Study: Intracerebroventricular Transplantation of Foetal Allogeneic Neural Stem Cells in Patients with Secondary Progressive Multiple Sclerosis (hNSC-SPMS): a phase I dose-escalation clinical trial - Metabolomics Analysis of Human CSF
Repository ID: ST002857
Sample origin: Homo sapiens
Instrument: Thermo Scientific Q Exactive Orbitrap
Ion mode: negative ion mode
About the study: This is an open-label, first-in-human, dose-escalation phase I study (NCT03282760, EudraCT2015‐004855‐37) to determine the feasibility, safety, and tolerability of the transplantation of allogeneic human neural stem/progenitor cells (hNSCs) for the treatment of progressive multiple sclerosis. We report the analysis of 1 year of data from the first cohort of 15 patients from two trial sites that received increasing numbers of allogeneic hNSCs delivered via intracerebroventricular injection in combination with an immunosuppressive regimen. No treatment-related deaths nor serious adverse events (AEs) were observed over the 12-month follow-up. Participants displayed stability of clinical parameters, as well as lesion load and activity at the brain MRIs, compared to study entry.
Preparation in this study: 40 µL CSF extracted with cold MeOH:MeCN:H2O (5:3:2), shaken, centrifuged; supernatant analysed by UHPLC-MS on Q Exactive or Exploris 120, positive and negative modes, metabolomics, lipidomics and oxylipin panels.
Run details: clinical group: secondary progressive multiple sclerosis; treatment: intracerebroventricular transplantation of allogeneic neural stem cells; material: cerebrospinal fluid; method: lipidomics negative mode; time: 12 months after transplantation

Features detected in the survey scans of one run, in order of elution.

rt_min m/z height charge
0.34 467.012 9.4e4 -
0.34 774.996 9.4e4 -
0.34 473.075 9.2e4 -
0.34 624.883 9.1e4 -
0.34 413.054 8.6e4 -
0.34 348.967 8.4e4 -
0.34 500.952 7.9e4 -
0.34 542.879 7.8e4 -
0.34 209.004 7.1e4 -
0.36 592.939 1.2e5 -
0.36 455.014 1.2e5 -
0.36 730.931 1.1e5 -
0.36 902.925 1.0e5 -
0.36 674.943 1.0e5 -
0.36 320.997 1.0e5 -
0.36 984.927 9.9e4 -
0.36 510.936 9.2e4 -
0.36 732.901 8.9e4 -
0.36 537.017 8.9e4 -
0.36 878.880 8.7e4 -
0.36 127.000 8.5e4 -
0.36 428.932 7.1e4 -
0.36 320.889 6.7e4 -
0.38 762.962 1.2e5 -
0.38 426.961 1.1e5 -
0.38 262.929 1.0e5 -
0.38 860.997 9.9e4 -
0.38 926.968 9.5e4 -
0.38 985.009 9.4e4 -
0.38 224.934 8.3e4 -
0.38 524.996 7.7e4 -
0.38 754.977 7.6e4 -
0.38 630.960 6.6e4 -
0.38 548.957 6.2e4 -
0.38 568.921 5.9e4 -
0.38 614.903 4.9e4 -
0.38 524.912 4.3e4 -
0.41 508.965 1.1e5 -
0.41 598.955 1.1e5 -
0.41 434.949 9.9e4 -
